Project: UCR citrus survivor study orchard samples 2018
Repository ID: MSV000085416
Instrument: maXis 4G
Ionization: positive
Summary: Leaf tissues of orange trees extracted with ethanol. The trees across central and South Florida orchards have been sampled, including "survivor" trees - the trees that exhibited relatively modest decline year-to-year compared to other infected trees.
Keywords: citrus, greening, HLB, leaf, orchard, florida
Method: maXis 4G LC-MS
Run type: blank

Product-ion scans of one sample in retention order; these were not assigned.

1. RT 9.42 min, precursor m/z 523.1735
m/z 265.0812[1.000], 281.0750[0.543], 266.0909[0.152], 267.1126[0.128], 413.1977[0.128], 362.0540[0.118], 299.0822[0.098], 267.0956[0.088], 293.1378[0.085], 296.1400[0.083], 454.2100[0.082], 377.1245[0.080], 315.7535[0.078], 137.0872[0.075], 282.0882[0.073], 305.0582[0.070], 368.9859[0.070], 300.0894[0.068], 309.9224[0.067], 201.0009[0.062], 257.0632[0.062], 284.0934[0.062]

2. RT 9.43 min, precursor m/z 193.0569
m/z 161.0328[1.000], 193.0580[0.532], 170.0421[0.492], 152.0330[0.302], 135.0437[0.298], 179.0435[0.254], 152.0631[0.230], 161.1470[0.222], 168.0593[0.202], 178.9981[0.179], 181.0711[0.179], 107.0449[0.171], 187.0614[0.147], 120.0765[0.127], 137.0875[0.119], 155.0737[0.119], 169.0661[0.119], 171.0434[0.119], 132.9701[0.115], 143.9781[0.115], 165.0699[0.111], 157.0674[0.107]

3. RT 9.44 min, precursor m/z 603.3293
m/z 345.2431[1.000], 349.1443[0.581], 346.2406[0.315], 243.1751[0.243], 386.1075[0.196], 280.1314[0.184], 81.0326[0.178], 350.1478[0.166], 125.0584[0.134], 265.0814[0.103], 491.1378[0.100], 299.1003[0.097], 281.0762[0.094], 82.0343[0.090], 315.0133[0.085], 95.0864[0.084], 163.1456[0.072], 383.0926[0.069], 387.1144[0.069], 519.4110[0.069], 313.0415[0.068], 327.1359[0.066]

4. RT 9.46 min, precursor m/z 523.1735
m/z 265.0864[1.000], 267.0986[0.469], 281.0785[0.417], 266.0872[0.347], 299.0845[0.243], 285.1075[0.163], 282.0826[0.145], 292.1597[0.108], 327.2046[0.108], 211.1090[0.102], 99.0782[0.100], 268.1008[0.100], 300.1128[0.095], 521.3529[0.095], 461.0424[0.082], 159.0460[0.080], 184.8588[0.080], 262.9252[0.080], 358.1398[0.080], 347.0978[0.078], 401.0952[0.078], 386.1056[0.076]

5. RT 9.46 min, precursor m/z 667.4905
m/z 345.2395[1.000], 346.2380[0.390], 349.1447[0.368], 81.0318[0.313], 243.1705[0.289], 125.0586[0.183], 437.2019[0.174], 203.1817[0.163], 139.0054[0.128], 229.0606[0.123], 294.9261[0.112], 408.3211[0.112], 605.2345[0.112], 278.0141[0.109], 349.0772[0.109], 226.9566[0.106], 388.8049[0.106], 295.9991[0.098], 295.1139[0.095], 341.1446[0.095], 350.1342[0.095], 137.0607[0.093]

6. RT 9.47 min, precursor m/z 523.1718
m/z 265.0845[1.000], 281.0801[0.402], 267.0959[0.204], 266.0854[0.138], 299.0795[0.132], 411.1638[0.128], 331.2068[0.105], 308.1189[0.103], 248.0849[0.095], 163.0723[0.093], 412.6933[0.089], 140.0477[0.078], 199.0898[0.076], 379.1457[0.076], 477.2345[0.074], 113.0637[0.072], 374.0389[0.068], 432.1422[0.068], 350.7922[0.066], 428.1713[0.066], 190.0606[0.064], 293.1811[0.064]

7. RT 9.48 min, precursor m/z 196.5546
m/z 170.0405[1.000], 152.0297[0.558], 143.0229[0.395], 193.0587[0.395], 179.0453[0.304], 165.0677[0.216], 155.0860[0.189], 130.0374[0.155], 161.0350[0.142], 155.0592[0.139], 93.0707[0.132], 157.0680[0.132], 172.0833[0.125], 176.0423[0.125], 139.0564[0.122], 113.9180[0.118], 129.0291[0.118], 149.0145[0.118], 169.0676[0.118], 173.0496[0.115], 191.0402[0.112], 129.0744[0.108]

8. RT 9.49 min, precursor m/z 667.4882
m/z 345.2390[1.000], 243.1738[0.330], 349.1476[0.315], 371.1038[0.194], 426.2073[0.192], 437.2019[0.146], 346.2358[0.130], 81.0326[0.121], 226.9293[0.113], 387.1222[0.113], 295.0247[0.110], 340.2347[0.110], 350.1389[0.107], 396.1353[0.107], 426.1350[0.104], 346.8881[0.101], 81.0665[0.099], 181.0201[0.099], 218.9541[0.099], 165.0860[0.096], 175.9596[0.096], 538.5243[0.096]

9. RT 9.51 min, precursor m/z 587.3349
m/z 345.2401[1.000], 349.1417[0.437], 243.1712[0.354], 121.1028[0.198], 125.0571[0.190], 266.0689[0.188], 81.0323[0.173], 265.0852[0.151], 380.1133[0.149], 259.0810[0.134], 324.2314[0.127], 346.2463[0.122], 109.1071[0.120], 83.0202[0.112], 420.2143[0.112], 437.2085[0.110], 327.1590[0.105], 211.0994[0.102], 280.9608[0.095], 540.2266[0.095], 565.1514[0.095], 159.0228[0.090]

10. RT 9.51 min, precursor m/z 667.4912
m/z 345.2476[1.000], 346.2390[0.589], 125.0570[0.521], 349.1373[0.386], 141.0215[0.362], 243.1660[0.260], 435.1228[0.207], 206.1266[0.191], 451.1360[0.171], 338.9914[0.167], 473.1918[0.167], 239.0063[0.154], 290.0789[0.154], 388.1989[0.154], 303.7235[0.150], 484.6516[0.150], 563.9412[0.150], 258.9205[0.146], 634.0458[0.146], 665.3171[0.146], 181.9692[0.142], 245.1802[0.138]

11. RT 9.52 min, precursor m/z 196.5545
m/z 170.0398[1.000], 161.0340[0.582], 152.0314[0.406], 179.0486[0.259], 182.0509[0.257], 150.0152[0.158], 193.0577[0.150], 152.1705[0.141], 92.9871[0.133], 153.0223[0.133], 135.0423[0.127], 194.0735[0.124], 124.0368[0.115], 143.0228[0.112], 126.9905[0.109], 162.0399[0.109], 115.0280[0.104], 138.0326[0.104], 156.0410[0.104], 180.8453[0.098], 185.0649[0.098], 85.0233[0.095]

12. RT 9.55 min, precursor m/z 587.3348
m/z 345.2387[1.000], 243.1795[0.307], 349.1398[0.296], 346.2502[0.285], 265.0897[0.195], 125.0579[0.184], 480.2722[0.153], 229.0866[0.134], 243.1234[0.118], 303.0902[0.112], 81.0282[0.107], 107.0832[0.104], 230.9546[0.104], 441.3296[0.099], 267.1489[0.096], 268.8645[0.096], 413.4854[0.096], 400.9690[0.093], 206.9755[0.090], 271.1131[0.090], 80.9463[0.088], 322.0229[0.088]

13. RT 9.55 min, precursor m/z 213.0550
m/z 213.0557[1.000], 186.0651[0.618], 180.0471[0.225], 125.9840[0.216], 111.0414[0.191], 80.9476[0.186], 143.0484[0.186], 143.9978[0.177], 198.1129[0.172], 150.0619[0.157], 131.0103[0.137], 170.9310[0.127], 211.0721[0.127], 172.0854[0.113], 184.0864[0.054]

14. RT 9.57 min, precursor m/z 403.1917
m/z 403.1971[1.000], 335.1203[0.685], 336.1248[0.330], 225.1095[0.300], 333.0551[0.295], 295.1279[0.265], 250.0889[0.255], 371.1105[0.255], 361.2329[0.250], 401.3141[0.250], 131.0862[0.225], 346.2000[0.225], 137.0577[0.215], 171.1399[0.205], 345.2439[0.205], 349.0573[0.200], 274.0878[0.190], 326.0447[0.190], 270.0675[0.185], 80.9466[0.180], 245.1052[0.175], 149.0114[0.170]

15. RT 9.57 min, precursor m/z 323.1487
m/z 281.0805[1.000], 323.1481[0.467], 299.0908[0.387], 282.0857[0.220], 105.0364[0.187], 239.0663[0.177], 185.0661[0.153], 283.8720[0.136], 285.1560[0.136], 259.1024[0.117], 166.1016[0.105], 254.0868[0.105], 272.0688[0.105], 307.7953[0.105], 213.0525[0.100], 249.0693[0.100], 271.1021[0.100], 244.8417[0.093], 285.1060[0.091], 153.0690[0.084], 235.1286[0.084], 303.0643[0.081]

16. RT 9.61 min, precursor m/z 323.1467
m/z 281.0756[1.000], 323.1508[0.670], 299.0880[0.345], 282.0796[0.322], 255.0051[0.253], 297.1081[0.207], 255.0673[0.203], 255.0995[0.199], 230.0939[0.172], 197.0568[0.169], 204.0402[0.169], 211.0803[0.161], 212.0742[0.161], 235.9919[0.146], 290.0671[0.142], 148.1192[0.134], 152.0622[0.126], 169.0294[0.126], 243.0490[0.126], 305.1831[0.126], 321.1609[0.126], 241.0489[0.123]

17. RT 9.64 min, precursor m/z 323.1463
m/z 281.0789[1.000], 323.1434[0.551], 282.0779[0.338], 165.0692[0.231], 290.0816[0.182], 213.0493[0.166], 185.0617[0.160], 182.0776[0.145], 203.1854[0.129], 183.0759[0.126], 299.0890[0.126], 145.0519[0.120], 303.0594[0.120], 313.1107[0.120], 129.0683[0.117], 188.0399[0.111], 269.0742[0.108], 115.0569[0.105], 267.1538[0.105], 125.0299[0.102], 246.9965[0.102], 321.1318[0.102]

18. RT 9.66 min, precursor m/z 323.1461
m/z 281.0779[1.000], 259.0872[0.282], 299.1003[0.274], 213.0567[0.228], 271.0485[0.195], 243.0720[0.174], 245.1289[0.158], 321.0116[0.158], 81.0671[0.149], 169.0951[0.149], 153.0646[0.145], 156.0921[0.145], 213.0788[0.145], 321.2438[0.145], 307.1206[0.141], 253.0806[0.137], 131.0838[0.133], 197.1020[0.133], 255.0601[0.133], 302.1675[0.133], 241.0541[0.129], 254.0946[0.129]

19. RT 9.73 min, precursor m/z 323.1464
m/z 323.1481[1.000], 281.0792[0.947], 239.0695[0.430], 297.1147[0.351], 282.0894[0.294], 255.0643[0.219], 241.0873[0.204], 179.1155[0.162], 158.0728[0.155], 83.0755[0.143], 276.0830[0.143], 296.1366[0.143], 115.0511[0.140], 119.0462[0.136], 157.0665[0.132], 169.1031[0.132], 181.0682[0.132], 211.0741[0.132], 298.9066[0.132], 203.1850[0.128], 169.1754[0.125], 197.0627[0.121]

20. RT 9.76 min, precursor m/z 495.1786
m/z 265.0836[1.000], 251.0674[0.250], 266.0879[0.237], 267.1000[0.230], 285.1121[0.069], 269.0745[0.045], 264.1029[0.035], 226.9566[0.033], 492.2968[0.033], 459.0618[0.032], 269.0984[0.030], 426.9918[0.030], 294.8110[0.029], 318.2390[0.029], 165.1201[0.028], 268.1036[0.028], 492.2282[0.027], 298.1322[0.026], 107.0528[0.024], 430.8548[0.024], 169.0753[0.024], 407.9641[0.023]

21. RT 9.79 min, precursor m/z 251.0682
m/z 251.0712[1.000], 81.0692[0.111], 177.0670[0.108], 206.0688[0.093], 209.0817[0.093], 218.1906[0.075], 209.1125[0.069], 193.0870[0.063], 243.1101[0.063]

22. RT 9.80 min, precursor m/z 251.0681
m/z 251.0686[1.000], 135.1136[0.184], 205.1154[0.161], 123.0823[0.135], 191.1789[0.126], 217.1990[0.116], 227.8611[0.116], 175.9625[0.090], 191.9922[0.084], 229.0793[0.077], 229.8595[0.068], 249.2759[0.052], 129.0188[0.039]

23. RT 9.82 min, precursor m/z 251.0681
m/z 251.0699[1.000], 232.1403[0.179], 195.0611[0.139], 154.0779[0.135], 205.9176[0.135], 90.9758[0.131], 206.1166[0.120], 219.8721[0.117], 177.0490[0.109], 217.0525[0.109], 175.1118[0.106], 245.1125[0.106], 236.0368[0.102], 235.2392[0.047]

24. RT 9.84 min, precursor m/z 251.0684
m/z 251.0658[1.000], 95.0882[0.196], 138.9599[0.174], 229.9852[0.156], 83.0466[0.148], 161.1330[0.143], 193.0726[0.143], 195.0600[0.130], 195.1002[0.122], 153.0573[0.104], 97.9901[0.100], 213.0629[0.048]

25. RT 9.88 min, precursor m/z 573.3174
m/z 345.2421[1.000], 349.1433[0.729], 243.1715[0.605], 125.0571[0.343], 346.2448[0.323], 379.0671[0.195], 251.0690[0.191], 244.1801[0.179], 350.1430[0.139], 81.0308[0.123], 196.0822[0.114], 203.1791[0.112], 499.0802[0.105], 125.0368[0.099], 373.1438[0.094], 347.2593[0.092], 525.7754[0.092], 379.2047[0.085], 387.0630[0.078], 537.0025[0.078], 252.0704[0.076], 411.0771[0.076]

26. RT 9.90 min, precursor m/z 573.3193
m/z 345.2404[1.000], 125.0572[0.744], 349.1438[0.593], 243.1682[0.429], 346.2448[0.236], 81.0305[0.153], 251.0704[0.147], 253.1026[0.127], 249.1691[0.123], 163.1454[0.122], 350.1836[0.099], 525.7789[0.092], 283.0892[0.090], 261.1809[0.085], 329.1663[0.083], 165.0485[0.076], 349.0861[0.072], 384.7708[0.072], 143.0666[0.070], 237.9049[0.070], 294.2036[0.070], 345.0685[0.070]

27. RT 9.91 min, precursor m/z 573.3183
m/z 345.2370[1.000], 349.1424[0.490], 125.0574[0.405], 81.0317[0.348], 243.1769[0.285], 346.2418[0.221], 81.0693[0.165], 135.1187[0.105], 121.1044[0.074], 317.0350[0.072], 551.0927[0.072], 251.1163[0.070], 319.1663[0.065], 379.2231[0.065], 188.9073[0.063], 211.1279[0.063], 244.1745[0.063], 311.1266[0.063], 333.2851[0.063], 370.8777[0.063], 137.0503[0.062], 105.0679[0.060]

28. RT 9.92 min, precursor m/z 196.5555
m/z 170.0404[1.000], 161.0362[0.536], 179.0469[0.518], 193.0561[0.354], 152.0339[0.265], 134.0187[0.143], 182.0491[0.140], 115.0293[0.117], 179.1095[0.110], 176.0353[0.092], 184.0521[0.092], 174.8495[0.089], 97.9966[0.087], 173.0396[0.084], 89.9627[0.082], 183.0832[0.082], 162.0325[0.036], 182.7809[0.033], 155.0689[0.031], 193.0840[0.031]

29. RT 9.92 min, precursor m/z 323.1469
m/z 281.0782[1.000], 323.1487[0.794], 300.0941[0.312], 299.0868[0.193], 243.0673[0.180], 282.0858[0.160], 285.1099[0.127], 241.0482[0.117], 284.0399[0.112], 241.1232[0.102], 147.1175[0.099], 229.0825[0.099], 307.1921[0.091], 220.1780[0.089], 255.0561[0.089], 210.0616[0.086], 246.9838[0.086], 311.1391[0.086], 254.0964[0.084], 184.0491[0.081], 197.0608[0.079], 261.1388[0.079]

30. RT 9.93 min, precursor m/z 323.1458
m/z 281.0804[1.000], 323.1459[1.000], 281.0516[0.574], 282.0776[0.560], 231.0632[0.361], 265.0875[0.292], 271.1009[0.292], 300.0899[0.282], 241.0478[0.272], 299.0826[0.272], 239.0755[0.262], 257.9915[0.248], 255.0673[0.203], 137.0565[0.198], 219.1126[0.198], 193.0920[0.188], 167.0718[0.183], 227.0665[0.183], 321.1570[0.183], 175.1055[0.178], 191.0295[0.178], 291.0618[0.178]

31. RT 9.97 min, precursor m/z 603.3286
m/z 345.2390[1.000], 349.1427[0.840], 81.0297[0.354], 125.0571[0.332], 312.1391[0.216], 303.0519[0.190], 378.7523[0.190], 243.1747[0.181], 357.0316[0.181], 167.9899[0.177], 363.2174[0.172], 193.1197[0.168], 164.1461[0.164], 147.1166[0.159], 251.1273[0.159], 269.9826[0.159], 491.1555[0.159], 210.0506[0.155], 267.0275[0.155], 275.1194[0.155], 601.5031[0.155], 227.0639[0.147]

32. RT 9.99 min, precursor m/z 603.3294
m/z 345.2386[1.000], 125.0576[0.324], 346.2442[0.278], 243.1721[0.271], 81.0298[0.248], 349.1422[0.204], 250.1864[0.105], 97.0668[0.097], 299.0826[0.097], 541.3112[0.097], 423.3557[0.093], 243.0648[0.088], 261.1833[0.086], 82.0322[0.084], 319.2003[0.084], 374.9461[0.082], 574.0830[0.082], 297.9853[0.080], 386.1089[0.080], 243.1411[0.078], 251.0716[0.074], 335.1251[0.074]

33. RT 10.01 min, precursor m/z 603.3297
m/z 345.2389[1.000], 349.1393[0.364], 346.2389[0.354], 281.0925[0.214], 244.1775[0.211], 279.1156[0.158], 125.0555[0.156], 170.0416[0.123], 80.9489[0.113], 204.8623[0.113], 361.1595[0.103], 334.2418[0.098], 203.1656[0.095], 227.0664[0.090], 384.0300[0.090], 213.0489[0.088], 243.1765[0.088], 411.1947[0.088], 440.2094[0.088], 126.0622[0.083], 252.9285[0.080], 377.2460[0.080]

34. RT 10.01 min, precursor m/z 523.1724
m/z 265.0827[1.000], 281.0779[0.521], 267.1003[0.238], 299.0883[0.199], 268.0945[0.167], 345.2357[0.152], 297.1126[0.140], 308.1245[0.120], 293.0606[0.118], 335.9136[0.111], 81.0729[0.108], 211.0855[0.108], 200.8685[0.091], 262.0410[0.091], 267.0603[0.091], 375.0789[0.091], 133.0180[0.088], 167.0724[0.088], 211.0079[0.088], 124.0845[0.086], 128.9581[0.086], 213.0552[0.084]

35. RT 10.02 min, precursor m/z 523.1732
m/z 265.0839[1.000], 281.0877[0.247], 266.0885[0.178], 299.0875[0.123], 267.0993[0.110], 229.0834[0.103], 200.8753[0.098], 285.1117[0.096], 284.1194[0.093], 521.2744[0.093], 283.0999[0.082], 295.1973[0.082], 481.9570[0.082], 219.0049[0.080], 214.9367[0.078], 253.1346[0.075], 280.1322[0.071], 369.1887[0.069], 282.0435[0.066], 177.1613[0.064], 200.9572[0.064], 209.0800[0.062]

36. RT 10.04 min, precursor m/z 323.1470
m/z 281.0820[1.000], 323.1435[0.918], 271.0961[0.295], 291.1061[0.279], 300.0454[0.205], 255.0613[0.197], 177.0903[0.193], 277.1789[0.184], 209.0829[0.180], 241.1199[0.152], 265.1107[0.152], 321.2086[0.143], 194.0502[0.139], 203.1779[0.139], 254.0965[0.139], 241.0443[0.135], 242.0598[0.135], 243.0960[0.135], 96.0465[0.131], 170.1116[0.131], 191.1106[0.131], 221.0935[0.131]

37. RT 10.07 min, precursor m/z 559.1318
m/z 559.1333[1.000], 557.2844[0.050], 225.0621[0.045], 379.1795[0.030], 506.1678[0.027], 160.9725[0.026], 272.9757[0.026], 424.8557[0.025], 373.0915[0.025], 236.0957[0.023], 151.0745[0.023], 211.0896[0.022], 333.1161[0.022], 206.1520[0.021], 383.1777[0.020], 423.2317[0.020], 205.0812[0.020], 223.9548[0.020], 374.1116[0.020], 443.2094[0.020], 231.0694[0.019], 257.1223[0.019]

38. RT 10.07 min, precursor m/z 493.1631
m/z 265.0848[1.000], 251.0689[0.273], 267.0982[0.151], 266.0846[0.131], 251.0477[0.102], 283.0963[0.082], 285.1130[0.078], 141.0216[0.064], 206.8801[0.062], 252.0727[0.060], 491.2361[0.054], 289.2042[0.052], 261.8782[0.050], 124.0441[0.048], 183.9834[0.048], 433.2701[0.048], 213.0571[0.047], 145.0414[0.044], 388.1048[0.044], 432.1580[0.044], 168.0420[0.043], 198.0692[0.043]

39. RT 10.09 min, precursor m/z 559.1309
m/z 559.1312[1.000], 230.0717[0.013], 123.0374[0.013], 301.0783[0.013], 557.2914[0.013], 225.0725[0.010], 360.0225[0.010], 285.0101[0.009], 326.1683[0.009], 85.1008[0.009], 342.0712[0.009], 137.0569[0.009], 213.0031[0.009], 357.0735[0.009], 554.6579[0.009], 376.1186[0.008], 158.9653[0.008], 169.0818[0.008], 109.0989[0.008], 177.1132[0.008], 203.1668[0.008], 228.0702[0.008]

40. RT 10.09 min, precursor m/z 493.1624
m/z 265.0845[1.000], 267.1022[0.400], 251.0726[0.367], 266.0823[0.154], 491.3723[0.118], 377.3039[0.103], 265.0562[0.100], 130.9799[0.096], 123.0450[0.078], 151.0739[0.074], 290.0822[0.072], 272.0875[0.071], 480.2248[0.071], 285.1174[0.067], 169.0637[0.066], 309.1812[0.066], 335.1846[0.066], 188.2008[0.061], 192.1492[0.061], 386.1168[0.056], 155.9570[0.055], 414.9819[0.055]

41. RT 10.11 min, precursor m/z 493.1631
m/z 265.0851[1.000], 251.0741[0.300], 267.1029[0.157], 266.0883[0.116], 269.0791[0.116], 366.0885[0.078], 193.0679[0.074], 425.5011[0.065], 226.0248[0.064], 427.3646[0.059], 252.0760[0.055], 216.0672[0.054], 214.9627[0.052], 155.1008[0.051], 157.0877[0.051], 229.0914[0.051], 270.0781[0.051], 283.1228[0.051], 121.1005[0.048], 259.0943[0.048], 338.9425[0.048], 457.3950[0.048]

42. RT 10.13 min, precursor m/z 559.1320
m/z 559.1357[1.000], 557.3046[0.086], 328.1614[0.081], 373.0883[0.073], 331.2492[0.070], 557.4084[0.070], 113.0612[0.065], 243.1714[0.063], 311.0860[0.059], 199.8691[0.058], 331.2184[0.055], 301.1490[0.054], 403.2475[0.051], 257.2415[0.049], 303.0141[0.046], 522.2646[0.046], 239.0837[0.045], 294.9849[0.045], 330.2424[0.045], 213.1221[0.043], 307.0183[0.043], 313.1558[0.043]

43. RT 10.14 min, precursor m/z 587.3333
m/z 345.2394[1.000], 346.2472[0.514], 125.0588[0.414], 183.0960[0.400], 81.0296[0.264], 243.1729[0.245], 264.0996[0.241], 327.1517[0.232], 181.0814[0.200], 215.0628[0.191], 117.9972[0.186], 278.8300[0.186], 370.2523[0.186], 265.0838[0.177], 105.0727[0.168], 361.0527[0.168], 381.1516[0.168], 478.1531[0.164], 182.0807[0.159], 213.0535[0.159], 223.1285[0.159], 146.9729[0.155]

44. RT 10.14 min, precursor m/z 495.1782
m/z 265.0845[1.000], 251.0690[0.499], 267.1043[0.242], 266.0862[0.226], 213.0513[0.095], 252.0688[0.092], 229.0864[0.057], 243.0979[0.055], 269.0774[0.051], 324.8940[0.040], 209.0759[0.040], 149.1003[0.039], 268.1122[0.039], 493.4279[0.035], 281.0908[0.034], 302.9174[0.034], 450.9899[0.034], 212.9137[0.033], 265.0115[0.033], 305.8210[0.033], 121.0637[0.032], 268.0694[0.032]

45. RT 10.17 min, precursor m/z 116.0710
m/z 116.0712[1.000], 116.1117[0.093], 115.9657[0.082]

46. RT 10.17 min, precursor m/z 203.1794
m/z 203.1831[1.000], 177.0545[0.670], 139.9872[0.575], 144.0807[0.468], 168.0454[0.468], 181.9175[0.426], 168.9938[0.404], 169.0469[0.394], 131.9495[0.351], 162.1291[0.351], 191.0567[0.351], 85.0291[0.340], 131.0874[0.340], 181.0578[0.340], 147.1193[0.330], 162.0055[0.330], 128.9511[0.319], 155.0620[0.319], 188.0508[0.309], 169.0215[0.287], 160.9487[0.277], 172.0696[0.255]

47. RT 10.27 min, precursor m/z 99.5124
m/z 97.0095[1.000], 98.0101[0.291], 88.0039[0.238], 78.9991[0.233], 87.0070[0.129]

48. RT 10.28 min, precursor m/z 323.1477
m/z 281.0793[1.000], 323.1462[0.419], 311.1359[0.219], 321.1529[0.179], 163.1490[0.177], 299.0848[0.174], 297.1149[0.158], 241.0104[0.156], 259.0965[0.156], 271.0984[0.156], 119.0840[0.121], 183.1382[0.119], 145.1055[0.111], 131.0538[0.108], 199.0427[0.106], 154.0800[0.103], 174.8042[0.100], 159.1147[0.098], 203.8727[0.092], 168.0521[0.090], 155.9487[0.087], 241.0440[0.084]

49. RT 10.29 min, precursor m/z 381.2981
m/z 313.1471[1.000], 381.3004[0.780], 314.1484[0.212], 257.0867[0.157], 379.1942[0.155], 155.0901[0.136], 207.1314[0.111], 258.0941[0.102], 270.0736[0.098], 350.9963[0.087], 326.8047[0.085], 185.0607[0.083], 109.1024[0.081], 139.0348[0.079], 209.1190[0.072], 361.0590[0.072], 315.1538[0.070], 379.1375[0.070], 127.0775[0.068], 205.0830[0.068], 187.0802[0.066], 215.0312[0.066]

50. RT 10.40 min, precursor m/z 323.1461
m/z 281.0766[1.000], 323.1457[0.346], 282.0898[0.131], 299.1110[0.131], 321.1422[0.118], 321.2354[0.097], 299.0905[0.095], 229.0584[0.090], 193.0860[0.088], 297.1186[0.086], 308.6839[0.082], 243.0992[0.077], 258.0626[0.073], 179.0880[0.071], 265.1014[0.067], 175.1111[0.065], 243.8892[0.065], 255.0511[0.065], 228.0819[0.062], 241.0502[0.062], 215.8868[0.058], 313.0201[0.058]

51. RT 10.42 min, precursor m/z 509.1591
m/z 281.0796[1.000], 251.0692[0.598], 265.0837[0.596], 282.0867[0.353], 299.0982[0.236], 267.1008[0.216], 252.0735[0.111], 283.0594[0.090], 300.0943[0.090], 259.0937[0.075], 392.0739[0.070], 285.1056[0.062], 284.1413[0.061], 242.8311[0.059], 251.0035[0.058], 389.2652[0.058], 107.9684[0.056], 265.0519[0.056], 269.0859[0.056], 115.0779[0.054], 315.0958[0.054], 124.0868[0.053]

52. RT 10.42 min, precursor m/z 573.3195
m/z 345.2372[1.000], 243.1706[0.252], 346.2489[0.196], 349.1443[0.177], 350.1523[0.137], 125.0570[0.101], 343.2280[0.096], 152.0518[0.095], 251.0698[0.093], 386.2824[0.078], 329.2087[0.076], 380.0582[0.075], 243.1329[0.073], 183.1015[0.072], 261.1841[0.072], 346.0287[0.072], 349.1887[0.070], 155.0674[0.068], 533.1719[0.064], 329.2504[0.062], 254.9671[0.061], 468.6898[0.061]

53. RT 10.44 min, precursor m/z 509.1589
m/z 281.0824[1.000], 265.0856[0.553], 299.0890[0.245], 266.0906[0.215], 251.0675[0.173], 269.0897[0.169], 267.1038[0.098], 280.1456[0.093], 300.0801[0.091], 124.0486[0.085], 280.1205[0.076], 141.0211[0.065], 279.1295[0.065], 95.0854[0.064], 221.1170[0.062], 277.1688[0.062], 120.0942[0.060], 192.1269[0.060], 252.0702[0.058], 270.0824[0.058], 355.1200[0.058], 229.0851[0.056]

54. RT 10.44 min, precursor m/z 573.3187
m/z 345.2411[1.000], 243.1754[0.719], 349.1433[0.650], 346.2480[0.562], 125.0609[0.354], 123.0408[0.196], 251.0674[0.185], 246.9921[0.181], 497.2529[0.177], 203.1729[0.173], 345.1757[0.169], 197.9788[0.165], 228.0373[0.165], 230.8886[0.165], 184.8937[0.161], 181.0806[0.158], 183.1010[0.158], 327.1520[0.158], 168.9565[0.154], 82.0338[0.150], 183.0645[0.150], 239.0826[0.150]

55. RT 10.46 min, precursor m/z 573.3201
m/z 345.2426[1.000], 349.1417[0.910], 243.1712[0.554], 346.2391[0.410], 183.1055[0.293], 264.1670[0.270], 125.0551[0.243], 244.1784[0.216], 240.8485[0.207], 314.9066[0.203], 218.9884[0.198], 253.1976[0.189], 541.7322[0.180], 571.3605[0.171], 179.1028[0.167], 313.1164[0.167], 171.0446[0.162], 111.0778[0.158], 132.9874[0.158], 236.1428[0.153], 373.3611[0.153], 81.0305[0.149]

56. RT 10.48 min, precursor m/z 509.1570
m/z 281.0789[1.000], 251.0679[0.683], 265.0869[0.358], 299.0921[0.309], 253.1066[0.149], 345.2758[0.137], 280.1256[0.133], 367.1838[0.128], 267.0943[0.126], 460.7887[0.115], 256.2682[0.106], 266.0904[0.097], 282.0782[0.097], 405.7948[0.097], 132.9888[0.095], 214.0558[0.095], 252.0888[0.095], 169.0486[0.092], 218.0303[0.092], 192.9687[0.090], 193.0844[0.088], 268.0967[0.083]

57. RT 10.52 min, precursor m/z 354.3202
m/z 331.3029[1.000], 354.3181[0.473], 332.3076[0.308], 257.0816[0.232], 349.0513[0.232], 147.0874[0.201], 298.0045[0.196], 349.3163[0.196], 123.0420[0.179], 149.0982[0.179], 341.7426[0.179], 99.0620[0.174], 75.0247[0.170], 232.9296[0.156], 153.1107[0.152], 107.0881[0.147], 117.0715[0.147], 157.0949[0.147], 165.1018[0.147], 193.9598[0.147], 313.2938[0.147], 330.8339[0.143]

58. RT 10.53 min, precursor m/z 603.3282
m/z 345.2404[1.000], 349.1455[0.738], 243.1686[0.490], 81.0320[0.320], 346.2466[0.313], 281.0782[0.275], 125.0571[0.224], 95.0886[0.190], 244.1848[0.180], 213.1098[0.177], 350.1397[0.163], 133.9836[0.160], 147.0007[0.150], 149.0141[0.150], 360.3200[0.133], 82.9431[0.122], 136.1209[0.122], 229.1256[0.119], 139.0331[0.116], 600.5200[0.116], 219.0989[0.112], 242.8554[0.112]

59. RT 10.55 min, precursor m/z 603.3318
m/z 349.1426[1.000], 345.2430[0.947], 243.1709[0.831], 346.2485[0.348], 279.1652[0.338], 281.0800[0.338], 125.0575[0.333], 600.5079[0.324], 239.0778[0.280], 358.1820[0.246], 282.0831[0.242], 147.1169[0.227], 332.1906[0.213], 97.0646[0.208], 349.2072[0.193], 438.1815[0.188], 225.1130[0.174], 135.1185[0.169], 334.2424[0.169], 158.9297[0.159], 269.1445[0.155], 277.1436[0.155]

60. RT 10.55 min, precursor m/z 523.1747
m/z 265.0839[1.000], 281.0787[0.411], 323.2350[0.112], 296.3164[0.109], 475.3252[0.104], 190.9191[0.101], 204.0696[0.101], 297.0510[0.101], 140.8936[0.098], 431.3144[0.098], 243.0457[0.095], 301.0268[0.095], 121.0608[0.093], 177.1231[0.093], 282.0822[0.093], 299.0984[0.093], 437.1718[0.093], 344.2249[0.090], 267.1162[0.084], 123.0405[0.079], 209.0763[0.079], 239.0938[0.079]

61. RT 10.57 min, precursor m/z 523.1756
m/z 265.0835[1.000], 281.0774[0.806], 267.1046[0.451], 299.0781[0.319], 266.0869[0.261], 193.0856[0.171], 265.1755[0.167], 521.3270[0.160], 282.1067[0.144], 461.3454[0.144], 185.8859[0.140], 341.2509[0.140], 119.0860[0.136], 123.1158[0.136], 243.1179[0.132], 258.9450[0.132], 277.0004[0.132], 163.1456[0.128], 332.2599[0.128], 462.9669[0.128], 480.2856[0.125], 229.0887[0.121]

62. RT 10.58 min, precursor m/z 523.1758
m/z 265.0835[1.000], 281.0804[0.412], 267.0977[0.251], 150.0836[0.158], 520.4428[0.154], 521.2780[0.147], 487.8782[0.140], 208.1043[0.133], 236.8922[0.133], 345.2453[0.133], 398.0641[0.133], 228.0834[0.129], 295.1984[0.129], 193.0862[0.125], 132.9861[0.122], 163.0737[0.122], 179.0695[0.122], 521.3335[0.122], 169.0180[0.118], 282.0642[0.118], 521.2230[0.115], 109.0992[0.108]

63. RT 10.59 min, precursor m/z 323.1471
m/z 323.1461[1.000], 281.0767[0.682], 253.0824[0.245], 299.0958[0.209], 241.0487[0.176], 229.0857[0.152], 261.9113[0.142], 302.0399[0.142], 255.0629[0.139], 321.0670[0.132], 321.1921[0.129], 193.0796[0.122], 239.0639[0.116], 259.0897[0.116], 272.0700[0.116], 282.0963[0.116], 297.1015[0.116], 241.0908[0.113], 135.0739[0.106], 300.1637[0.106], 321.3045[0.106], 80.9471[0.099]
